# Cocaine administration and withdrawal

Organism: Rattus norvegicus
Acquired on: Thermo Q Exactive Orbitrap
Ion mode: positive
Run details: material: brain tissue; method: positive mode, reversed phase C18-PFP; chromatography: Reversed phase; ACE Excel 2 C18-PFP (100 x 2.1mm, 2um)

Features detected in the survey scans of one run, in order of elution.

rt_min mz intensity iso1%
3.07 459.3 3.0e4 -
3.08 731.0 9.8e4 -
3.08 981.7 6.8e4 46
3.08 950.5 5.6e4 -
3.08 931.9 4.3e4 -
3.08 867.2 4.2e4 -
3.08 746.2 4.2e4 -
3.08 933.5 3.6e4 -
3.08 748.9 3.1e4 -
3.08 504.4 6.5e4 34
3.08 275.2 6.0e4 -
3.08 467.4 5.5e4 -
3.08 718.7 4.4e4 -
3.08 803.9 3.9e4 -
3.08 655.6 3.0e4 -
3.09 795.1 7.1e4 64
3.09 774.9 7.0e4 -
3.09 818.8 6.0e4 -
3.09 578.6 5.8e4 -
3.09 776.7 5.8e4 -
3.09 600.5 5.3e4 -
3.09 585.3 4.4e4 -
3.09 104.2 3.7e4 -
3.09 825.9 3.6e4 -
3.09 832.1 3.1e4 -
3.10 763.3 1.1e5 -
3.10 877.6 8.7e4 -
3.10 823.2 8.1e4 -
3.10 820.2 3.8e4 -
3.10 954.3 3.6e4 81
3.10 658.8 3.5e4 -
3.10 646.4 3.5e4 -
3.10 753.1 1.4e5 -
3.10 774.5 1.2e5 52
3.10 638.8 5.8e4 -
3.10 750.5 5.2e4 -
3.10 874.5 4.6e4 55
3.10 853.4 4.4e4 -
3.10 508.2 3.6e4 -
3.10 857.7 3.6e4 -
3.10 808.5 3.5e4 -
3.11 828.6 1.2e5 -
3.11 171.0 1.1e5 -
3.11 586.4 9.5e4 -
3.11 823.8 7.7e4 -
3.11 764.0 6.7e4 -
3.11 790.6 5.2e4 53
3.11 783.6 3.8e4 -
3.11 674.8 3.6e4 -
3.11 144.3 3.6e4 -
3.12 827.8 9.3e4 -
3.12 378.2 8.7e4 26
3.12 975.9 8.4e4 62
3.12 827.0 8.0e4 -
3.12 348.2 5.7e4 -
3.12 450.9 5.3e4 -
3.12 95.3 4.6e4 -
3.12 156.1 4.5e4 -
3.12 658.1 4.4e4 -
3.12 647.5 4.2e4 -
3.12 885.1 3.6e4 -
3.12 876.7 3.6e4 -
3.12 842.8 3.4e4 -
3.12 701.5 3.2e4 -
3.12 571.3 3.2e4 -
3.12 325.2 3.1e4 -
3.12 354.9 3.1e4 -
3.12 454.9 1.3e5 -
3.12 811.6 1.1e5 -
3.12 695.2 9.6e4 -
3.12 138.2 9.6e4 -
3.12 692.7 5.5e4 -
3.12 830.0 5.5e4 -
3.12 865.1 4.7e4 74
3.12 879.2 4.5e4 -
3.12 155.1 4.5e4 -
3.12 613.2 4.3e4 -
3.12 659.8 4.3e4 -
3.12 725.5 4.2e4 -
3.12 277.2 4.0e4 -
3.12 712.4 3.7e4 72
3.12 846.3 3.7e4 -
3.12 769.2 3.6e4 -
3.12 832.5 3.5e4 -
3.12 870.1 3.2e4 -
3.12 835.7 3.1e4 -
3.13 649.4 1.2e5 -
3.13 570.6 1.2e5 -
3.13 829.5 1.1e5 -
3.13 849.5 5.9e4 61
3.13 628.9 5.7e4 -
3.13 921.0 5.4e4 72
3.13 637.5 5.1e4 -
3.13 711.2 5.1e4 -
3.13 692.2 4.9e4 -
3.13 689.2 3.5e4 -
3.13 738.7 3.4e4 -
3.13 795.5 3.2e4 -
3.13 346.2 3.2e4 -
3.14 570.3 1.4e5 -
3.14 606.0 1.1e5 -
3.14 993.2 1.1e5 78
3.14 759.4 1.0e5 -
3.14 648.9 9.3e4 -
3.14 824.2 6.7e4 -
3.14 906.7 6.7e4 64
3.14 860.7 6.1e4 -
3.14 793.3 4.7e4 -
3.14 968.5 4.3e4 -
3.14 617.8 4.0e4 -
3.14 567.6 3.9e4 -
3.14 686.8 3.3e4 -
3.14 840.3 3.1e4 -
3.14 597.9 6.4e4 -
3.14 172.2 4.6e4 -
3.14 771.7 4.6e4 -
3.14 776.4 4.4e4 -
3.14 760.0 4.3e4 -
3.14 868.8 4.3e4 -
3.14 680.7 4.3e4 51
3.14 751.3 4.2e4 -
3.14 756.3 4.2e4 -
3.14 798.5 3.6e4 -
3.14 864.3 3.5e4 -
3.14 844.8 3.3e4 -
3.14 764.8 3.1e4 -
3.14 806.9 3.0e4 -
3.15 694.7 9.1e4 -
3.15 293.2 7.9e4 23
3.15 925.8 5.9e4 56
3.15 826.4 5.6e4 -
3.15 773.4 5.1e4 -
3.15 871.1 4.1e4 -
3.15 616.9 3.7e4 -
3.15 911.1 3.6e4 -
3.15 511.9 3.5e4 -
3.15 965.9 3.5e4 -
3.15 943.3 3.4e4 -
3.15 843.5 3.2e4 -
3.16 757.1 1.0e5 -
3.16 908.5 8.4e4 -
3.16 715.6 8.4e4 -
3.16 249.2 8.0e4 -
3.16 502.2 6.8e4 -
3.16 726.0 6.3e4 -
3.16 897.5 5.3e4 -
3.16 755.0 4.0e4 -
3.16 697.0 3.6e4 -
3.16 782.7 3.4e4 -
3.16 728.3 3.2e4 -
3.16 971.5 3.1e4 -
3.16 894.4 7.7e4 -
3.16 729.3 4.2e4 -
3.16 963.3 4.0e4 64
3.16 916.8 3.4e4 -
3.16 939.2 3.2e4 -
3.16 749.7 3.2e4 -
3.16 845.3 3.1e4 -
3.17 754.7 5.5e4 -
3.17 614.5 4.9e4 -
3.17 717.8 4.8e4 -
3.17 540.4 4.3e4 -
3.17 772.4 3.0e4 -
3.18 981.6 4.2e4 -
3.18 952.1 3.3e4 -
3.18 143.2 3.3e4 -
3.18 865.9 3.3e4 -
3.18 319.4 1.0e5 25
3.18 602.7 5.9e4 -
3.18 359.3 4.7e4 -
3.18 360.4 3.4e4 -
3.18 967.2 3.3e4 -
3.18 503.3 3.2e4 -
3.18 592.3 3.0e4 46
3.18 228.1 3.0e4 -
3.19 319.3 1.3e5 21
3.19 263.2 1.1e5 23
3.19 839.2 9.2e4 -
3.19 594.3 5.1e4 -
3.19 361.3 4.0e4 -
3.19 781.3 3.2e4 -
3.20 583.5 1.1e5 -
3.20 726.4 5.8e4 -
3.20 753.8 4.6e4 -
3.20 232.1 4.3e4 -
3.20 362.2 4.3e4 31
3.20 377.5 3.6e4 -
3.20 917.4 3.0e4 -
3.20 815.7 1.2e5 -
3.20 313.2 3.3e4 -
3.21 792.3 1.2e5 -
3.21 583.0 8.1e4 -
3.21 915.2 6.6e4 -
3.21 907.5 5.2e4 -
3.21 587.8 4.4e4 -
3.21 808.3 4.3e4 -
3.21 724.2 4.0e4 -
3.21 515.8 3.8e4 -
3.21 764.0 3.2e4 -
3.22 785.3 1.1e5 69
